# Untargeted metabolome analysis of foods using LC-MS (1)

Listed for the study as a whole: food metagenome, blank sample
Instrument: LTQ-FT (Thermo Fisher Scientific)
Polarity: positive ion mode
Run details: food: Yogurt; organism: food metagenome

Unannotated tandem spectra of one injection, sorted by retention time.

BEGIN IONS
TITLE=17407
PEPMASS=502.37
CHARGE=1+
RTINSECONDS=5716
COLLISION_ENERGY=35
485.3111 100
END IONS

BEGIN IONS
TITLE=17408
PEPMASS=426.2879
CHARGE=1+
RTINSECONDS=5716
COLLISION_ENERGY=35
163.1062 19
197.1979 18
277.0947 18
281.2345 18
314.1831 40
341.0596 19
391.3623 39
393.7954 17
407.8495 43
408.4620 100
END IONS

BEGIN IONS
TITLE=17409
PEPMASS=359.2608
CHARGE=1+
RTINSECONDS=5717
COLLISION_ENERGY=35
251.1948 36
265.2535 14
341.3047 100
END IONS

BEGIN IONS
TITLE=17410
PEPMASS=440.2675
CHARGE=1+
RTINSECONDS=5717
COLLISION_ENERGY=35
267.2833 17
293.3422 27
345.2727 16
353.3009 30
363.7542 16
386.2317 16
405.0593 33
410.1321 16
422.2973 100
423.2903 27
END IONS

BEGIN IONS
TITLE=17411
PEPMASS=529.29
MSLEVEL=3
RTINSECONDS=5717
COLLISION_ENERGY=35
177.0773 8
208.9627 14
211.1350 8
247.2309 20
291.1619 31
315.3065 13
335.1118 50
403.2318 100
441.3736 12
485.3369 14
END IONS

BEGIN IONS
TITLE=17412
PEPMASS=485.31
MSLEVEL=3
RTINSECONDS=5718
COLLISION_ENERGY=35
209.0569 5
243.3138 4
291.0932 44
335.1609 14
359.2378 100
441.2171 7
END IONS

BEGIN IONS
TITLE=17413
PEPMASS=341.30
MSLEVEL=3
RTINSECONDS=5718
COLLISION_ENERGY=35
121.0851 18
149.2237 24
158.8269 21
163.2763 33
173.1057 25
231.1256 36
233.1285 73
247.1551 24
251.2821 100
323.2682 36
END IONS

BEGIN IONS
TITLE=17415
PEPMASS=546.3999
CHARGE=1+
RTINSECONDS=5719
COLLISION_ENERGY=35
403.2820 5
529.2537 100
END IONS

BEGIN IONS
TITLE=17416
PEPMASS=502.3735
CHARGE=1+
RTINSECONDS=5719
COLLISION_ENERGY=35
359.2764 5
484.7798 12
485.3952 100
END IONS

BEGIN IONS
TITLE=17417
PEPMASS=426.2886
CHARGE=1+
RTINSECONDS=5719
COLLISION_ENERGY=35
281.3442 28
308.1043 15
339.3361 21
341.1297 18
366.2233 18
389.6602 17
390.8489 15
395.4261 19
408.2489 100
409.3860 33
END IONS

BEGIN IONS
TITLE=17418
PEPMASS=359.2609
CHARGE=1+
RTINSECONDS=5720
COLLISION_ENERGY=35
247.1562 7
251.2702 31
265.3312 16
340.7510 8
341.3868 100
END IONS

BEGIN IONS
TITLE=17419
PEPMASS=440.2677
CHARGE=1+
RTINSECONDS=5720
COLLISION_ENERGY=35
265.2784 22
267.2929 23
339.6717 43
351.3156 34
363.2906 22
369.2423 33
404.9885 29
421.1373 31
422.2040 100
423.1974 22
END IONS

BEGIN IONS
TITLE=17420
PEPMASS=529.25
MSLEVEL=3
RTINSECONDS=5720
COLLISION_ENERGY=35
165.0126 13
209.0530 23
235.1158 12
247.2970 21
291.3081 72
315.3164 15
317.2178 13
335.1854 64
403.1497 100
485.4323 17
END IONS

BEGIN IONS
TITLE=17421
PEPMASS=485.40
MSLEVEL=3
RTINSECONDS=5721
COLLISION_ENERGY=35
165.0099 9
191.0858 6
209.0968 4
291.3089 25
335.2714 9
359.2921 100
END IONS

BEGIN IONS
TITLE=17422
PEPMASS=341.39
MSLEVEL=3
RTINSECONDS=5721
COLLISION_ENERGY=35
120.9699 8
131.0542 10
144.8450 15
159.0623 29
176.8352 10
233.2142 37
247.3020 39
251.1931 100
259.2150 12
323.3595 99
END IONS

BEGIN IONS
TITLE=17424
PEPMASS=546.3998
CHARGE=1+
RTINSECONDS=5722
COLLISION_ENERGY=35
529.3045 100
END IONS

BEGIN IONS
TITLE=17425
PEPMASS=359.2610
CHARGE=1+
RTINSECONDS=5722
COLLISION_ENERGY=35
247.2155 8
251.2423 31
265.2870 10
315.3370 5
341.2920 100
END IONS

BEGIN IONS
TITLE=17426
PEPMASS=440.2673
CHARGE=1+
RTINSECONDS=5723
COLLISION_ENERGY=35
185.1120 13
284.2322 13
353.2611 36
356.9427 15
386.8105 9
394.0917 16
403.4394 11
404.9093 24
407.2041 14
422.0747 100
END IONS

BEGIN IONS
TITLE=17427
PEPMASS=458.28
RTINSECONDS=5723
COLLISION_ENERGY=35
441.3155 100
END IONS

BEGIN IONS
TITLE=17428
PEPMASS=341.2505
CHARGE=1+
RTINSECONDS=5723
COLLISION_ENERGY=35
169.0577 6
210.9109 7
295.2311 5
305.3055 5
323.2899 100
END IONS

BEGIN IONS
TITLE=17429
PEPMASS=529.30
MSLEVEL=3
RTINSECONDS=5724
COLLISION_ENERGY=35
176.9259 9
209.0366 12
247.3439 11
291.2521 57
315.1237 15
317.2774 13
335.0771 61
403.2332 100
441.1983 13
485.3466 21
END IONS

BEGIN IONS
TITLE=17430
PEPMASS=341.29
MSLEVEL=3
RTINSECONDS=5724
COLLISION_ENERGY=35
121.1382 17
135.0896 18
148.9774 38
172.8943 32
233.1652 81
247.1480 25
251.3441 100
255.3996 12
299.4294 10
322.7306 21
END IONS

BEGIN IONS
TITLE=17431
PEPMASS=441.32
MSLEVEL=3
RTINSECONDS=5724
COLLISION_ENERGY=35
291.2990 6
315.1572 100
END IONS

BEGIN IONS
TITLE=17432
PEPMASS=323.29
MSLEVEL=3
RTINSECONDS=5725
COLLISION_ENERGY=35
107.1586 15
117.0607 26
129.1418 12
155.0861 12
168.9450 30
183.0648 19
211.3883 17
245.2256 41
287.2697 14
305.2938 100
END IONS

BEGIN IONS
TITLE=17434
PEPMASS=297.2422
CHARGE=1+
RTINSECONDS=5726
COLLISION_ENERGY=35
197.0936 6
239.2391 12
279.1109 100
END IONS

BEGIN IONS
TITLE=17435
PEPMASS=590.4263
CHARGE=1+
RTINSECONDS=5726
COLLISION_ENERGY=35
269.3033 4
279.1527 10
291.0486 15
342.0974 7
447.0842 21
459.0343 6
541.2852 5
572.5192 15
573.2834 100
END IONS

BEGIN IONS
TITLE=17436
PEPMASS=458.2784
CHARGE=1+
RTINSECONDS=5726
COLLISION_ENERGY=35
439.9856 9
441.2290 100
END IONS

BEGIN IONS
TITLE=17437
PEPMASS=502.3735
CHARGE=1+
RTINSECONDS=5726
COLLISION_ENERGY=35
485.3618 18
486.3980 100
END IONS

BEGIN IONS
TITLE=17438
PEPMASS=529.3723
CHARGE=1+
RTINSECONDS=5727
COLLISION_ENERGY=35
291.3134 34
295.7202 11
297.0474 13
316.7144 17
335.2698 85
403.2322 100
473.3824 11
485.3994 15
511.4315 19
512.3742 22
END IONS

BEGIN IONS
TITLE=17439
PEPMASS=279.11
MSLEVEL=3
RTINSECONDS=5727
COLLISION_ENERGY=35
94.9527 24
96.9747 18
107.0200 19
155.1230 15
165.1297 17
182.9728 45
219.0656 13
221.2461 100
237.3495 12
261.2643 67
END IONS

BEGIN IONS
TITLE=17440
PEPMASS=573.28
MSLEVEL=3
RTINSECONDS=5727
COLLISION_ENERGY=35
235.2631 16
260.9939 16
273.1378 9
291.3175 100
323.2478 8
447.3803 65
485.2908 21
493.7299 11
529.2547 23
555.0543 10
END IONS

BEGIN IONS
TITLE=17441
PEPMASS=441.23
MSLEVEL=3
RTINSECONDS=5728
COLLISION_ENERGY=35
315.2446 100
END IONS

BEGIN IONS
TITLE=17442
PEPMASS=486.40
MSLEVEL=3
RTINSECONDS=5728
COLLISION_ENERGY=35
165.1110 12
171.9727 13
191.2198 7
256.1387 12
291.3397 14
323.1807 5
336.1924 16
359.3270 37
360.2274 100
379.9779 10
END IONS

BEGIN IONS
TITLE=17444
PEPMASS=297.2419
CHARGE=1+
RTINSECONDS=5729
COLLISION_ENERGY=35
197.0932 7
239.1662 16
279.2332 100
END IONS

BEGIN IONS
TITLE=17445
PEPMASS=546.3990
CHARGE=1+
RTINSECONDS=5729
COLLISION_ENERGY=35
529.2661 71
530.3958 100
END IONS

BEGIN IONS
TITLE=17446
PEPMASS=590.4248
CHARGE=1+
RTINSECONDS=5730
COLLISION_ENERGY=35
291.0386 8
449.3799 7
555.4716 5
573.2876 100
END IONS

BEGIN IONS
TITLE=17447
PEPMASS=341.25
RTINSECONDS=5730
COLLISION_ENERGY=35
135.0229 5
142.9984 12
169.0066 4
172.9829 8
211.1443 9
247.0753 5
305.2742 4
323.3323 100
END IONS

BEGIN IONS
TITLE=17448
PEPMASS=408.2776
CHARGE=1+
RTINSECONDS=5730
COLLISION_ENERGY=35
132.9540 23
326.7560 45
341.3740 21
343.1304 21
344.3013 19
359.0216 50
367.2477 20
373.0352 42
376.9994 27
390.3930 100
END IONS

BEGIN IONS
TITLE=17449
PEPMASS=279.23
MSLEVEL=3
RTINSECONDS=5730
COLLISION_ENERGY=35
96.9317 6
167.2904 5
183.0158 42
187.1688 7
192.8054 9
203.1645 20
221.1743 100
237.2350 32
243.2615 13
261.3227 32
END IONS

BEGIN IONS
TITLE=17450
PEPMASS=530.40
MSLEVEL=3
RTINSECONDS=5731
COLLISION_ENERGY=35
212.2485 17
280.6138 12
290.2924 12
291.4278 15
292.2888 15
309.2111 10
315.1688 9
317.4789 17
360.4428 10
404.2640 100
END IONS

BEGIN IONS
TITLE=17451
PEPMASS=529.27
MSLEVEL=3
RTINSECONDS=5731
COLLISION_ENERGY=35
189.4420 9
209.1419 5
278.9753 9
291.3623 90
315.2785 28
335.1490 74
403.2711 100
441.0930 35
485.2645 18
511.4084 6
END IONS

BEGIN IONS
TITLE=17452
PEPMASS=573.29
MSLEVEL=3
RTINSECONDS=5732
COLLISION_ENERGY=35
247.3565 100
253.3337 49
261.5037 51
271.3766 89
291.3198 62
317.4936 37
359.1105 56
485.2483 60
554.2338 68
555.1205 53
END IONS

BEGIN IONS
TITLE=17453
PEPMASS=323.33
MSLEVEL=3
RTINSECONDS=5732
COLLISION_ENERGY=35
155.0817 8
169.0738 14
182.9058 24
211.1010 15
245.2641 13
247.1099 17
277.3963 11
287.3431 11
295.2986 8
305.3345 100
END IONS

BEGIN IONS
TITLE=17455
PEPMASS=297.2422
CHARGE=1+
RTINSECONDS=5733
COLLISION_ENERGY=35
239.1964 6
261.3219 10
279.2085 100
END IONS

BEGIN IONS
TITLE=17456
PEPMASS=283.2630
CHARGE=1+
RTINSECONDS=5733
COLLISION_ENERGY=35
100.9821 7
108.9521 5
135.0273 10
149.1838 6
171.0313 4
199.1215 6
213.0642 6
225.0986 5
247.2930 33
265.2526 100
END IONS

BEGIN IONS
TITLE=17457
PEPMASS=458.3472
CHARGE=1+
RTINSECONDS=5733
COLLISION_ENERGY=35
441.2466 100
END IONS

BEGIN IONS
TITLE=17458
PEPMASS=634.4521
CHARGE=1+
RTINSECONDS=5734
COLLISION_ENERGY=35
291.2081 5
299.1772 4
392.1731 8
491.3785 4
573.6177 6
617.3596 100
END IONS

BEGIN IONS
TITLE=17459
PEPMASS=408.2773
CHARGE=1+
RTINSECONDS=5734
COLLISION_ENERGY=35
189.0912 12
259.2092 11
323.2650 15
341.3375 18
343.1000 11
358.9127 56
363.3061 13
377.3220 12
390.3146 100
391.1711 48
END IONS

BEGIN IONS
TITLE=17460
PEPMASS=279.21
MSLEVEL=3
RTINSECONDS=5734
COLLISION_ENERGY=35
94.9869 19
96.9199 15
133.0925 9
147.0998 9
183.0887 44
203.1697 32
221.0528 100
237.3296 29
243.2903 13
261.1775 40
END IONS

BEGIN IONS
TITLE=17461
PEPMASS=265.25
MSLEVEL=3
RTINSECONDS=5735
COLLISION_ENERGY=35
123.1384 7
135.1831 5
137.0912 5
149.2291 10
163.0945 5
247.2382 100
END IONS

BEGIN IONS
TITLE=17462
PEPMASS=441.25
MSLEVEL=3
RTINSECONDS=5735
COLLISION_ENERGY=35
291.2450 4
315.2058 100
END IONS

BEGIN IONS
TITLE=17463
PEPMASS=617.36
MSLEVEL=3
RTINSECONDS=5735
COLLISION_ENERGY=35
235.1924 10
252.7959 17
291.1758 100
367.4086 26
397.4280 14
446.8404 13
448.6304 11
507.6826 11
573.4374 22
599.2527 12
END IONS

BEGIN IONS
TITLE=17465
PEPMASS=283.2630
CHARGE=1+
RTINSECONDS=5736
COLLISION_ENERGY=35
101.0767 6
135.0015 6
149.0700 12
151.0268 4
162.9715 5
199.1795 10
212.9026 8
224.9883 13
247.2740 42
265.2125 100
END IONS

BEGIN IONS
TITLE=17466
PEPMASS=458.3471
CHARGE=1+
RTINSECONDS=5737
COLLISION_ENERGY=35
441.2809 100
END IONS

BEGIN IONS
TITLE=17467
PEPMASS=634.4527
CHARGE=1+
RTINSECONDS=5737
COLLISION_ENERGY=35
291.2723 5
335.3389 4
491.2248 4
617.3718 100
END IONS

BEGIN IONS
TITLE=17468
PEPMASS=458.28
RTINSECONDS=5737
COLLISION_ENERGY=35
440.3265 5
441.3102 100
END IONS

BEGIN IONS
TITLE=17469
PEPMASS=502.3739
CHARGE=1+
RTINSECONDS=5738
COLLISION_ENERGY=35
485.3754 45
486.3952 100
END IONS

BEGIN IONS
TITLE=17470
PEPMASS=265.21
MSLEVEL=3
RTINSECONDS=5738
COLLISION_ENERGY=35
148.8375 5
155.0860 4
247.2315 100
END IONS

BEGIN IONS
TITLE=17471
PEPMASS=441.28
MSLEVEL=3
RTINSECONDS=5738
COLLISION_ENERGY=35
291.1896 4
315.1957 100
END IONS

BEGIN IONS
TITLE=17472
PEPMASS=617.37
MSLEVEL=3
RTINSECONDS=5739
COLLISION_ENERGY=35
220.8903 15
235.1322 20
279.2302 29
291.2927 24
305.2401 20
334.9416 100
441.6552 24
468.8461 18
491.2844 96
529.4711 19
END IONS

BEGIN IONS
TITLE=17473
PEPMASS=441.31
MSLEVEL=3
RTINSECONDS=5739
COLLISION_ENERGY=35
315.1983 100
END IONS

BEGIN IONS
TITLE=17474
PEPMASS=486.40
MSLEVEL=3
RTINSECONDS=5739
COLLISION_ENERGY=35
164.9977 12
166.0399 8
176.8579 7
235.0516 6
271.5996 7
291.1961 12
292.2416 35
335.9836 10
359.1276 40
360.1890 100
END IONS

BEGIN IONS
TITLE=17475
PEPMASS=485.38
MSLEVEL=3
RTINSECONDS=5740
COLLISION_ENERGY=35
191.3526 64
209.0822 46
291.3333 100
341.0917 80
358.7883 24
359.4302 30
396.8050 46
398.7666 49
439.2266 27
448.9961 39
END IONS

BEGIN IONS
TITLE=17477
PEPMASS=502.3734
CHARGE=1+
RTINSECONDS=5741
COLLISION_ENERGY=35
485.2327 100
END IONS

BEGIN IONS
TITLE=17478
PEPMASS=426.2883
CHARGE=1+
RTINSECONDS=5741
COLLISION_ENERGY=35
320.1140 29
339.4213 57
354.2854 43
377.1098 47
390.1115 31
398.2271 45
407.7149 100
408.3506 100
409.3691 41
417.6565 35
END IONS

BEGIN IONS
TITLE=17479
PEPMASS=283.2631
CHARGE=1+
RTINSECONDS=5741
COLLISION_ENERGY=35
100.8555 5
109.0326 7
121.0841 5
149.0180 7
163.1501 5
165.1016 5
177.0579 4
225.0972 6
247.2238 40
265.2011 100
END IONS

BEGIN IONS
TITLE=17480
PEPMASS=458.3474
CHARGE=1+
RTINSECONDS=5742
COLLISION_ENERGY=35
441.2460 100
END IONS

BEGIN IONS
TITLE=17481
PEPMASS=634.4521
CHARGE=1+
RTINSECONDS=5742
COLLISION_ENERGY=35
529.2452 4
598.7372 4
617.3091 100
END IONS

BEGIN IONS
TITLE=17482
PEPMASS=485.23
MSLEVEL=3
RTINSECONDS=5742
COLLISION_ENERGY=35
165.1138 7
177.0509 6
209.0057 6
271.1192 6
291.2785 35
335.0548 11
359.1779 100
END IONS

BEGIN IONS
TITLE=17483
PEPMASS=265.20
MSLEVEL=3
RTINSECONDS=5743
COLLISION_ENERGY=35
125.1549 14
135.0339 6
164.9454 10
168.9713 7
191.1086 13
205.1776 4
229.3575 5
247.2338 100
END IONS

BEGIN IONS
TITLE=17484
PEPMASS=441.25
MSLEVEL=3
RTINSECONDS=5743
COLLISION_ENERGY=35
208.9668 5
291.2392 6
315.1880 100
END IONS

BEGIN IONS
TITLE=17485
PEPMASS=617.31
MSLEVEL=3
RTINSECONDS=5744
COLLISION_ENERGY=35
264.9064 34
278.8493 42
296.7916 73
299.3125 44
305.3279 63
309.0545 100
484.8387 53
491.3281 86
529.3583 45
573.4334 58
END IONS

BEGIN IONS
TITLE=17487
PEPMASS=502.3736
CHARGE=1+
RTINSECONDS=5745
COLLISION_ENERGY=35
485.2361 100
END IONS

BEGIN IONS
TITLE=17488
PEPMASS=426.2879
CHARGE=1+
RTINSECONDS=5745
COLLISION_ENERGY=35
245.2071 10
332.1416 10
339.3870 9
361.1386 7
379.8817 11
381.2556 8
390.8032 12
395.1029 20
408.0053 100
409.1831 20
END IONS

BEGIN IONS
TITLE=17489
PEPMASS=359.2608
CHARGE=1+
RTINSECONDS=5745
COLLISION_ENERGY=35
247.3111 6
251.3064 39
265.3066 13
341.4066 100
END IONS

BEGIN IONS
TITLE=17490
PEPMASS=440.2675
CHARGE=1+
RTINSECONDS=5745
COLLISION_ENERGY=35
252.9310 14
276.8452 12
295.1250 11
338.2475 14
353.3355 17
395.4131 11
405.1447 13
421.3633 23
422.2029 100
425.5081 11
END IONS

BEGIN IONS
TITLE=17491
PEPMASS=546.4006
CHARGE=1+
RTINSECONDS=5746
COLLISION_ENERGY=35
528.7852 25
529.3995 100
END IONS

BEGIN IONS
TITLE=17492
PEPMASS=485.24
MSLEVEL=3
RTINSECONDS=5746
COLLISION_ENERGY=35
165.0470 5
177.0427 5
220.9714 5
271.1571 4
291.2850 29
335.1531 8
359.1633 100
END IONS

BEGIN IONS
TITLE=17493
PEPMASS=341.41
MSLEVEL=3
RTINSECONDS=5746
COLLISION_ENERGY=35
107.0645 15
121.0052 19
134.9631 36
164.8350 19
173.1165 29
187.0755 24
233.1872 91
247.3058 17
251.3798 100
323.4231 53
END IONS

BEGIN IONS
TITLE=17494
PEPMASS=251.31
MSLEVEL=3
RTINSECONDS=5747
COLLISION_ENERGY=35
81.0013 25
95.0206 13
108.9283 11
111.0668 13
120.8088 100
125.3881 17
148.9222 25
163.2499 12
166.8766 16
233.3393 11
END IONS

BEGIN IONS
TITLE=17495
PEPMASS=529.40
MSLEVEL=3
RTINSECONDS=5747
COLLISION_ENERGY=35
209.0253 12
210.9731 9
247.1208 25
265.1512 9
291.2053 58
315.0162 16
335.0727 57
359.3466 11
403.2519 100
485.3186 21
END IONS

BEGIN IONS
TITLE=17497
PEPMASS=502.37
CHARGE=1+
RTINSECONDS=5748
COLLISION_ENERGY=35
485.2475 100
END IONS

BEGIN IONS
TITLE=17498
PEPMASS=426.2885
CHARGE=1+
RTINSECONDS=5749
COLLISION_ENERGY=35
189.2034 9
240.0515 18
256.1338 16
263.1821 71
281.2177 47
315.0376 10
339.1933 26
390.9583 59
407.2052 55
408.1578 100
END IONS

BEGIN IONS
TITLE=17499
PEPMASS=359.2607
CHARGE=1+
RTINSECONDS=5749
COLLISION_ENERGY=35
251.3179 26
341.3120 100
END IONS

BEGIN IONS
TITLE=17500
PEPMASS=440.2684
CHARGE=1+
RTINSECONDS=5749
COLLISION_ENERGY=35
156.9330 14
188.8330 13
225.0703 11
259.2297 13
283.0739 16
331.0228 11
404.8990 24
408.9844 14
421.3124 37
422.2904 100
END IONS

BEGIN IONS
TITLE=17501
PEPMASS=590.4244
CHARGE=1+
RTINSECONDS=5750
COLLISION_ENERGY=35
555.3298 6
563.9340 6
572.6776 9
573.3691 100
END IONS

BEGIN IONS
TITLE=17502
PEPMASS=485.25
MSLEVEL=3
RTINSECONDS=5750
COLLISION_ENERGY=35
164.9723 9
177.0244 8
209.0340 4
271.2157 5
291.2019 32
315.4439 4
335.2641 9
359.2441 100
441.2175 5
END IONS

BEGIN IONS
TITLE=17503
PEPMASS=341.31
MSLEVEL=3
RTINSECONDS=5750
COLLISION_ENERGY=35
120.9287 31
134.8961 27
149.1560 33
159.0449 29
173.0379 51
186.9353 23
233.1518 88
247.2613 32
251.3508 100
323.2438 80
END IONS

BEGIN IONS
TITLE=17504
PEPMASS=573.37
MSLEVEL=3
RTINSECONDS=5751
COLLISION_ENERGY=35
207.1997 27
223.2710 12
247.2951 9
253.4005 25
279.3737 8
291.2542 100
359.1440 21
402.9037 8
447.2765 28
485.3942 11
END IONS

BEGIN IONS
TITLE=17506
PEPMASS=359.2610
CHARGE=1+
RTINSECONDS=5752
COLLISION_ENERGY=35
247.3077 6
251.2539 33
265.3349 14
341.2301 100
END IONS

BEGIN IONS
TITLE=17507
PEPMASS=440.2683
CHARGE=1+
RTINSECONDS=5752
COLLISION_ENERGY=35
165.1386 13
189.7705 16
225.2186 24
348.1424 22
353.0897 17
386.9931 23
391.1458 38
404.9162 23
421.2235 18
422.0463 100
END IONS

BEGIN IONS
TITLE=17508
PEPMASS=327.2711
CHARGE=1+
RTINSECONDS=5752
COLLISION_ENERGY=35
250.2062 4
279.2472 7
292.3459 6
297.0835 17
309.7173 14
310.3560 100
END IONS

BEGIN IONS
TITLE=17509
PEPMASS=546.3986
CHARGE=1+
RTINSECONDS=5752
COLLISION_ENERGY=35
403.1191 5
510.4128 4
528.7940 28
529.4219 100
END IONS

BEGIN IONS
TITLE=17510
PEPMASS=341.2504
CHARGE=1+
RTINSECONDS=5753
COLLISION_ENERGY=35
169.1137 4
211.1248 11
247.1612 5
305.2843 6
323.3302 100
END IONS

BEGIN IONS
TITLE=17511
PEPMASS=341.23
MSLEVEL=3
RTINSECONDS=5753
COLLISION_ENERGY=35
121.0228 9
135.1447 13
137.0030 13
163.1705 10
173.1318 15
186.9920 15
233.2184 100
247.4012 15
251.2108 66
323.2611 29
END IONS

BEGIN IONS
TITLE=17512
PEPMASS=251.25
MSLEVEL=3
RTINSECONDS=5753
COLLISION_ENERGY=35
76.9735 18
78.9055 14
93.0991 28
97.0430 21
109.0734 24
113.1474 40
121.0780 16
122.8519 42
135.3144 58
233.2379 100
END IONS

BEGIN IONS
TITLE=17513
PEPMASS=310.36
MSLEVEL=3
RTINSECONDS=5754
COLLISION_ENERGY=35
112.2656 12
128.9734 22
142.9944 22
170.0086 25
174.1730 11
264.5522 13
268.1861 17
281.3038 20
282.2555 69
292.3727 100
END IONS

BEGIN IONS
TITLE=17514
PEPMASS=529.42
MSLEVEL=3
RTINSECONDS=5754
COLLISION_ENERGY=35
247.1430 57
278.9235 42
289.2532 28
291.2468 76
335.0194 71
335.6730 29
385.4182 60
402.9976 91
441.3560 58
485.3826 100
END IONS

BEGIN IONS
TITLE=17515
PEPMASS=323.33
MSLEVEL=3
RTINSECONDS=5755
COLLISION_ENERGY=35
121.0634 15
149.2104 10
169.0673 14
183.1580 9
197.0736 21
235.4344 11
242.7589 11
245.3451 15
247.3456 32
305.2778 100
END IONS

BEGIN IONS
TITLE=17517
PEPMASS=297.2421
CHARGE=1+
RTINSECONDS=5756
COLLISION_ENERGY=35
197.0055 6
239.2129 11
279.2386 100
END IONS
